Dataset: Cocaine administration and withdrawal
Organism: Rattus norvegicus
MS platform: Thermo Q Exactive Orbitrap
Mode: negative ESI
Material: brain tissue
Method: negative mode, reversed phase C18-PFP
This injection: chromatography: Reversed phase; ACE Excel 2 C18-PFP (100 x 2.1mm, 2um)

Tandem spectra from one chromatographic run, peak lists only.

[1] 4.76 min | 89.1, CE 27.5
88.9(100) 88.1(7)

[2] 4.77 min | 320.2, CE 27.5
276.2(100) 277.2(13)

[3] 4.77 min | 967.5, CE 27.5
923.2(100) 558.0(73) 949.5(73) 904.5(69) 922.4(53) 935.6(52) 771.0(41) 625.4(41) 510.2(38) 921.2(35) 343.2(35) 828.5(30) 808.4(28) 942.2(27) 804.3(26) 860.4(25) 831.4(24) 930.5(24) 644.4(23) 775.4(21) 908.4(19) 543.8(19)

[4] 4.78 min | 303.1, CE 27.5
231.2(100) 259.1(16)

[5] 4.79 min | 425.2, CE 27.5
381.2(100) 382.2(31) 363.0(29) 407.2(8) 380.2(6)

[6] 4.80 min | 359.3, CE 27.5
297.2(100) 315.2(75) 341.3(43) 298.2(20) 316.3(16) 271.3(9) 281.2(7) 342.2(7) 203.1(7)

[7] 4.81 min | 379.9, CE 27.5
348.0(100)

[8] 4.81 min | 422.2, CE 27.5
316.1(100) 256.1(21) 124.0(18) 232.0(13) 317.2(13) 203.0(4)

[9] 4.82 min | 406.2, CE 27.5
362.2(100) 288.1(39) 332.1(23)

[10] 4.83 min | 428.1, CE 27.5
354.2(100) 265.2(59) 384.2(32) 385.3(18) 409.3(15) 266.1(9) 327.2(6) 383.3(5) 323.1(4) 410.2(4)

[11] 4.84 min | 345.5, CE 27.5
281.5(100) 282.5(66) 280.3(44) 325.4(30) 326.4(19) 324.4(14) 271.3(12) 283.5(6) 313.4(5) 253.2(5) 327.5(4)

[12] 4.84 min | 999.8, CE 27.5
985.4(100) 980.5(27)

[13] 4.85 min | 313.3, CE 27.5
251.3(100) 295.2(32) 252.3(9) 296.3(5)

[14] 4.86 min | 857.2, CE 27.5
844.5(100) 840.4(81) 842.2(22) 836.0(7)

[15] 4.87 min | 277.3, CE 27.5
233.1(100) 205.1(42) 234.3(16) 206.1(7) 221.1(6)

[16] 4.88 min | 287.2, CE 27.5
269.2(100) 270.2(15) 267.3(9) 251.3(8) 171.1(7)

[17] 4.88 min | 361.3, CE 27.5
299.2(100) 343.3(43) 317.3(24) 300.2(21) 344.3(9) 318.4(6)

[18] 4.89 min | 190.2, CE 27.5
190.2(100) 189.3(6)

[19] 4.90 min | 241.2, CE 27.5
129.0(100) 223.1(77) 111.0(8) 197.1(6) 195.2(4)

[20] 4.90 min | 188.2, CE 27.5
188.3(100) 169.2(3) 142.8(1) 127.9(1) 168.1(1) 111.1(1)

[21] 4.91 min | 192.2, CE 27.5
192.1(100) 171.1(3)

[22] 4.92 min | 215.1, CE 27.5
197.1(100) 169.1(37) 179.1(7) 198.1(7) 195.1(5) 171.2(4)

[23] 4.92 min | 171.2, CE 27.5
171.1(100) 153.1(1)

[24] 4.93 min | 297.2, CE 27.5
151.0(100) 225.0(39)

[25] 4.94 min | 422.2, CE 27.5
316.1(100) 123.9(44) 256.0(28) 202.9(26) 232.0(23) 317.2(11) 229.0(5) 150.8(5) 257.1(4) 314.3(4)

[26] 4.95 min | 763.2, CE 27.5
616.5(100) 642.6(13) 718.1(7) 701.6(5)

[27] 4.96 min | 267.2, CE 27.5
249.2(100) 157.0(84) 223.2(74) 179.0(70) 224.2(16) 222.1(11) 195.2(10) 181.1(9) 180.0(8) 205.1(8) 248.2(7) 167.1(7) 250.2(7) 209.0(6) 169.3(6) 85.0(6) 204.3(5) 121.0(5) 155.1(4) 122.0(4)

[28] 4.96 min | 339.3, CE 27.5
277.2(100) 321.2(37) 278.2(20) 322.3(7) 265.2(5) 295.3(4)

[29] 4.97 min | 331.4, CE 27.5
313.3(100) 314.3(22) 331.4(5)

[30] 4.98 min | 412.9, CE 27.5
369.1(100)

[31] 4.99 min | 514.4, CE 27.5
514.3(100) 496.3(7) 353.2(5) 497.4(2) 512.4(2) 354.4(2) 370.3(2) 352.5(2) 371.3(2) 412.4(1) 372.3(1) 369.3(1) 414.3(1) 470.3(1) 450.4(1) 469.1(1) 432.4(1) 351.4(1) 495.2(1) 430.4(1) 389.3(1) 333.4(1)

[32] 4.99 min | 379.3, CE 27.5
360.9(100) 360.2(97) 334.5(96) 260.2(85) 350.4(81) 356.2(76) 142.2(71) 247.2(64) 347.3(64) 343.3(63) 337.2(60) 362.4(57) 323.4(56) 159.0(54) 251.0(50) 306.0(43) 195.0(42) 236.2(41) 142.9(41) 173.1(35) 301.2(33) 217.4(32)

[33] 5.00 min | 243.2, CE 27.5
197.2(100) 224.1(31) 225.1(23) 223.2(21) 207.2(16) 127.1(16) 198.2(13) 243.1(7) 99.1(6) 97.0(5)

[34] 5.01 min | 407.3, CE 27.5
345.3(100) 343.2(74) 346.3(23) 344.3(19) 353.2(16) 327.3(14) 371.2(14) 289.2(12) 325.2(7) 389.3(7) 251.2(7) 354.3(4)

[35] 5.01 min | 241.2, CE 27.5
223.1(100) 157.0(23) 197.1(16) 83.0(13) 224.2(11) 139.1(5)

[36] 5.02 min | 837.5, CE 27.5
407.3(100) 429.3(46) 411.3(32) 408.4(22) 409.3(10) 430.3(8) 412.3(8)

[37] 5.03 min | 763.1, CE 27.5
616.6(100) 642.6(17) 701.8(6)

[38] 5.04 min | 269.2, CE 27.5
251.1(100) 169.1(46) 171.0(30) 225.1(22) 157.0(15) 181.0(13) 209.2(12) 223.2(7) 252.3(7) 155.1(6)

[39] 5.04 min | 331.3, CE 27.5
313.3(100) 314.3(24) 331.2(5)

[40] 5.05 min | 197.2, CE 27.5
197.1(100) 179.1(14) 165.0(4) 153.0(3) 169.0(2) 180.2(1) 155.1(1) 181.1(1) 99.0(1) 154.0(1) 134.9(1) 83.1(1)

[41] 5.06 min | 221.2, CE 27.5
177.1(100) 203.1(9) 123.1(5)

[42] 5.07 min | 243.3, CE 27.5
197.1(100) 141.1(14) 198.1(14) 225.1(13) 207.1(12) 223.2(9) 199.2(5)

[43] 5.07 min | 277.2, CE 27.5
233.1(100) 205.2(57)

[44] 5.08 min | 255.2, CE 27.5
141.1(100) 237.1(44) 113.0(31) 211.3(9) 238.1(7) 97.0(6)

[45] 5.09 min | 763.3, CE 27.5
616.5(100) 642.5(16) 701.5(5)

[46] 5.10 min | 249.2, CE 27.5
205.2(100) 206.2(8)

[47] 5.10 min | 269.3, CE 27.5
143.0(100) 225.2(95) 251.2(83) 125.0(19) 141.1(18) 226.3(13) 171.1(7) 269.2(6) 205.2(5) 97.1(5) 252.2(5) 223.1(4)

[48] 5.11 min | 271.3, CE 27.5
253.2(100) 225.2(54) 254.1(17) 226.2(9) 141.1(8)

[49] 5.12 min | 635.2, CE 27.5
407.3(100) 481.3(22) 543.3(15) 408.3(13) 463.3(9) 307.0(9) 381.0(5) 253.2(4)

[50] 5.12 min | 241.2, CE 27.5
141.1(100)

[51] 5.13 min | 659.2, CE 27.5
431.3(100) 505.4(26) 432.4(16) 567.3(14) 245.0(12) 307.1(8) 487.2(8) 482.3(7) 481.2(7) 566.3(5) 329.1(5)

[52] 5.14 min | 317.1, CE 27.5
273.0(100) 253.2(51) 152.9(12) 199.2(10) 254.3(9) 299.1(4)

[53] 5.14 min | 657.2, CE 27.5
481.3(100) 329.0(48) 565.2(47) 245.1(33) 482.3(18) 253.2(10) 566.3(9) 403.1(8)

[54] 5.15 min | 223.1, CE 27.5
205.2(100) 223.1(60)

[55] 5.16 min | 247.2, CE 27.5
203.1(100) 149.1(9)

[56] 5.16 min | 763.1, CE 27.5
616.5(100) 642.5(12) 687.5(6) 701.5(5)

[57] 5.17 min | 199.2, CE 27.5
199.1(100) 181.2(1)

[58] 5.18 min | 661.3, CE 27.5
433.3(100) 507.3(24) 434.3(18) 569.2(12) 245.1(8) 489.4(7) 508.3(6) 307.0(5)

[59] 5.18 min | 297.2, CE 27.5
185.1(100) 279.2(44) 280.2(5) 186.1(5) 253.4(4)

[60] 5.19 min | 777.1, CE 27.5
757.5(100) 688.0(84) 767.6(76) 719.4(71) 731.6(61) 700.4(61) 761.8(58) 479.5(57) 744.8(49) 616.5(47) 283.3(46) 369.7(43) 282.4(41) 643.6(40) 476.0(36) 517.6(35) 732.5(35) 281.3(33) 716.1(33) 519.6(32) 745.8(32) 478.3(31)

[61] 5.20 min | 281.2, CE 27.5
263.2(100) 281.2(52) 247.0(21) 248.1(14) 206.8(12) 237.1(11) 264.3(9) 203.3(8) 163.1(8) 149.1(6) 183.0(5) 195.2(5) 224.1(5) 249.1(4)

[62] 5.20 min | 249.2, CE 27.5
205.2(100) 231.1(16) 151.0(5)

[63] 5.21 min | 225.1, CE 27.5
225.2(100) 207.2(6)
